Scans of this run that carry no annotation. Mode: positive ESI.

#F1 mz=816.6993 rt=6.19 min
184.0725 (100), 185.0763 (14), 186.0761 (1), 279.1792 (1), 648.4005 (1), 758.5527 (2), 780.5487 (1), 798.5597 (3), 799.5624 (1), 816.6984 (46)

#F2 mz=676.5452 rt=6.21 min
55.0549 (1), 98.9833 (2), 105.1121 (1), 112.0667 (1), 184.0735 (100), 185.0754 (15), 186.0757 (1), 285.2392 (1), 658.5327 (1), 676.5474 (15)

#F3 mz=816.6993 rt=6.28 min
184.0733 (100), 185.0754 (14), 186.0771 (2), 187.0793 (1), 758.5715 (2), 773.4851 (1), 782.6481 (1), 798.5607 (2), 798.6636 (1), 814.7186 (1), 816.7008 (52)

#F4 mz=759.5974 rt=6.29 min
184.0735 (100), 185.0768 (6)

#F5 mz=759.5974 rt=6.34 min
86.0961 (1), 184.0733 (100), 185.0759 (7)

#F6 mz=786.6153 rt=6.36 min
86.0962 (2), 104.1073 (2), 124.9977 (1), 184.0733 (100), 185.0766 (6), 786.6041 (45)

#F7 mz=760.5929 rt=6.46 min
86.0962 (2), 184.0732 (100), 185.0768 (12), 760.5849 (57)

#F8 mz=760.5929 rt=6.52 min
86.0953 (1), 184.0730 (100), 185.0762 (9), 186.0751 (2), 760.5850 (54)

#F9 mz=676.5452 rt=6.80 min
60.0815 (2), 184.0733 (100), 185.0771 (18), 237.2403 (1), 599.4584 (1), 676.5467 (16)

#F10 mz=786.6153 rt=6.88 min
86.0964 (2), 184.0733 (100), 185.0768 (5)

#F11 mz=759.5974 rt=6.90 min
184.0737 (100), 185.0764 (6)

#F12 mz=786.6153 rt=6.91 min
184.0733 (100), 185.0761 (5), 786.6045 (47)

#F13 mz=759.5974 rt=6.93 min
184.0731 (100), 185.0761 (5)

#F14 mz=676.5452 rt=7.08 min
98.9860 (1), 125.0002 (2), 125.9936 (1), 184.0732 (100), 185.0773 (20), 313.2673 (1), 676.5472 (18)

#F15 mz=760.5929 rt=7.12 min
86.0957 (4), 184.0731 (100), 185.0759 (10), 186.0778 (2), 760.5837 (53)

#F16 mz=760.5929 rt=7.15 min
86.0972 (2), 184.0734 (100), 185.0758 (12), 186.0780 (2), 760.5862 (59)

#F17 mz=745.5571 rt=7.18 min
44.0493 (4), 95.0862 (1), 125.0010 (1), 154.1325 (2), 177.1098 (2), 184.0731 (23), 185.0750 (1), 263.2357 (1), 603.5309 (8), 604.4801 (1), 604.5368 (100), 605.5461 (25), 745.5587 (10)

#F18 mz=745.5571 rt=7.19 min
44.0504 (2), 95.0865 (3), 184.0734 (27), 522.3515 (1), 602.5273 (1), 603.5328 (10), 604.4356 (1), 604.5386 (100), 604.7755 (1), 605.5449 (24), 745.5633 (11)

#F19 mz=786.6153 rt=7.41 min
86.0961 (2), 104.1070 (1), 184.0732 (100), 185.0762 (6)

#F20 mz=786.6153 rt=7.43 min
184.0734 (100), 185.0761 (4)

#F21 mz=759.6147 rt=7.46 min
86.0965 (3), 184.0736 (100), 185.0764 (7)

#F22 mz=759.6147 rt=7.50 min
184.0730 (100), 185.0771 (6)

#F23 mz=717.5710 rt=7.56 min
44.0492 (5), 45.0331 (1), 86.0954 (2), 100.1122 (2), 184.0734 (100), 184.1462 (2), 307.2877 (2), 359.8978 (2), 575.5027 (5), 576.5054 (61), 577.4452 (1), 577.5184 (28), 665.2444 (1), 699.5804 (2)

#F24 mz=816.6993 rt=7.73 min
60.0803 (3), 71.0722 (1), 86.0958 (3), 124.9983 (3), 184.0727 (100), 185.0756 (11), 186.0770 (5), 187.0769 (1), 317.7746 (2), 758.5719 (9), 758.6243 (2), 759.5699 (3), 799.5465 (1), 816.7017 (52)

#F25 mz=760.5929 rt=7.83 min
86.0966 (2), 124.9979 (1), 184.0735 (100), 185.0767 (14), 186.0798 (2), 760.5834 (47)

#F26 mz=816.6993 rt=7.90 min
56.0494 (1), 184.0736 (100), 185.0768 (12), 186.0782 (6), 758.5679 (7), 759.5681 (1), 799.5596 (1), 816.7012 (59)

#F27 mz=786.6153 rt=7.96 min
184.0733 (100), 185.0759 (7)

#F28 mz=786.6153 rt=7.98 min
86.0963 (1), 104.1063 (1), 184.0732 (100), 185.0767 (6)

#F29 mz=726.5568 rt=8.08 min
86.0956 (10), 184.0733 (27), 185.0745 (2), 492.4778 (2), 540.8920 (3), 543.4929 (10), 650.4695 (2), 666.4839 (7), 667.4832 (34), 667.9440 (2), 668.3870 (2), 668.4706 (3), 669.1384 (2), 726.5590 (100)

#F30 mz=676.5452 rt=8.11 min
184.0732 (100), 185.0759 (18), 186.0785 (1), 657.9163 (1), 676.5436 (14)

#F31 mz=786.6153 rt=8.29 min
60.0808 (1), 86.0958 (2), 184.0734 (100), 185.0761 (6)

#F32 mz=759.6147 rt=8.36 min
184.0734 (100), 185.0762 (4)

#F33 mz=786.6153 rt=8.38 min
86.0956 (1), 125.0017 (1), 184.0731 (100), 185.0757 (8)

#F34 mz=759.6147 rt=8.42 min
184.0732 (100), 185.0760 (6)

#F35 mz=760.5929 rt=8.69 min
86.0960 (1), 184.0731 (100), 185.0761 (11), 186.0775 (2), 760.5819 (43)

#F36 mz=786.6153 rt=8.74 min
86.0969 (1), 184.0732 (100), 185.0764 (5)

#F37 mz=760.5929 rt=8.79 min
86.0952 (2), 184.0732 (100), 185.0774 (8), 186.0797 (2), 760.5832 (39)

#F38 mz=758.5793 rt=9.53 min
86.0959 (2), 124.9989 (1), 184.0730 (100), 185.0768 (4), 758.5700 (28)

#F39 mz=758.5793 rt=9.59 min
184.0734 (100), 185.0765 (3), 758.5705 (23)

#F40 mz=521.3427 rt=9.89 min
60.0811 (2), 86.0962 (4), 104.1068 (45), 105.1103 (8), 184.0732 (100), 185.0766 (13), 258.1092 (1), 503.3310 (4), 504.3452 (4), 521.3427 (30)

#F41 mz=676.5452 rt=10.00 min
86.0957 (2), 124.9985 (2), 184.0728 (100), 185.0751 (14), 676.5451 (15)

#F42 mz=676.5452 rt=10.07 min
133.0842 (1), 184.0734 (100), 185.0767 (17), 658.5374 (2), 676.5455 (14)

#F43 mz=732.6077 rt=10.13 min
86.0957 (1), 184.0730 (100), 185.0764 (19), 186.0776 (2), 714.5912 (1), 732.6073 (28)

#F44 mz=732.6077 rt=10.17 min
86.0964 (2), 184.0732 (100), 185.0768 (17), 186.0772 (1), 714.6044 (1), 732.6085 (30)

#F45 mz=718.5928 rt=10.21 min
86.0956 (3), 98.9837 (3), 104.1069 (1), 184.0728 (100), 185.0770 (14), 459.8277 (1), 701.5764 (1), 718.5923 (17)

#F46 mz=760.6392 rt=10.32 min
86.0962 (1), 184.0731 (100), 185.0757 (15), 186.0779 (1), 703.5762 (1), 760.6388 (36)

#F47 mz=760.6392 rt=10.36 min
86.0962 (2), 184.0735 (100), 185.0764 (15), 186.0779 (2), 703.5770 (1), 760.6405 (35)

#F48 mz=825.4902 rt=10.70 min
162.9546 (1), 682.4549 (9), 739.5087 (2), 741.5295 (100), 742.5309 (21), 766.5564 (2)

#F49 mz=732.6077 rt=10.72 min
184.0733 (100), 185.0772 (16), 732.6066 (28)

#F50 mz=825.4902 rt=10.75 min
86.0952 (1), 682.4559 (10), 683.4572 (1), 739.5064 (2), 741.5293 (100), 742.5320 (18), 766.5473 (2)

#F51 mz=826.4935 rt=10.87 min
86.0961 (1), 683.4619 (11), 684.4575 (2), 740.5158 (4), 741.5285 (14), 742.5323 (100), 743.5292 (17), 767.5502 (2)

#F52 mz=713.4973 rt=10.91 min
71.0725 (1), 86.0967 (9), 162.9559 (14), 264.2615 (1), 530.4311 (5), 554.2523 (1), 654.4269 (35), 655.4279 (8), 657.1714 (1), 713.4993 (100)

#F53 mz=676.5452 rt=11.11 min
60.0803 (1), 184.0734 (100), 185.0759 (16), 676.5480 (19)

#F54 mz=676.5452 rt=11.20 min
114.8908 (1), 184.0732 (100), 185.0761 (21), 186.0790 (1), 329.1554 (1), 676.5439 (14)

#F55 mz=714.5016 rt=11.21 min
71.0720 (2), 86.0960 (15), 96.9248 (2), 162.9551 (13), 294.8458 (3), 505.3035 (2), 531.4300 (2), 547.2897 (2), 547.3201 (2), 630.4001 (2), 654.4202 (4), 655.4259 (42), 656.4297 (8), 714.5004 (100)

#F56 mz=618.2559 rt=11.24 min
86.0945 (1), 104.1065 (17), 112.8952 (2), 114.8920 (2), 122.9234 (1), 162.9568 (1), 206.8852 (2), 280.8178 (8), 282.8146 (6), 290.8461 (3), 475.2221 (28), 476.2201 (3), 534.2950 (100), 535.2985 (13)

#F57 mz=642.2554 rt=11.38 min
40.9625 (2), 86.0961 (1), 104.1067 (13), 162.9561 (4), 499.2196 (17), 500.2242 (2), 558.2958 (100), 559.1492 (1), 559.2952 (12)

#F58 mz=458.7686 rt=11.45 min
80.9482 (1), 89.0598 (3), 96.9242 (3), 121.0515 (3), 122.9240 (100), 123.1136 (1), 140.0261 (2), 206.8861 (81), 290.8525 (3)

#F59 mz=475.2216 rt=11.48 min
40.9621 (24), 40.9865 (1), 89.0593 (11), 162.9566 (65), 162.9971 (2), 261.9271 (6), 313.2602 (15), 314.2825 (11), 391.1647 (12), 475.2229 (100)

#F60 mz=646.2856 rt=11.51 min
104.1068 (32), 108.0687 (2), 184.0698 (1), 259.2794 (1), 338.6801 (2), 489.6584 (2), 503.2523 (14), 504.2556 (3), 560.3132 (4), 561.3143 (4), 562.3243 (100), 563.3317 (15)

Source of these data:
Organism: Homo sapiens
Mass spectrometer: 6545 Q-TOF LC/MS
Study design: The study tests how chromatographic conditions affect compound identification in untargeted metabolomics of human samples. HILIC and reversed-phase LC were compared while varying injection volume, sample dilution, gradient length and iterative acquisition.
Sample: dose: 10 uL injection
Title: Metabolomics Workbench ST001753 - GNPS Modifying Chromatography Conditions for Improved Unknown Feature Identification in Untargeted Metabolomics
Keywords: GNPS
Repository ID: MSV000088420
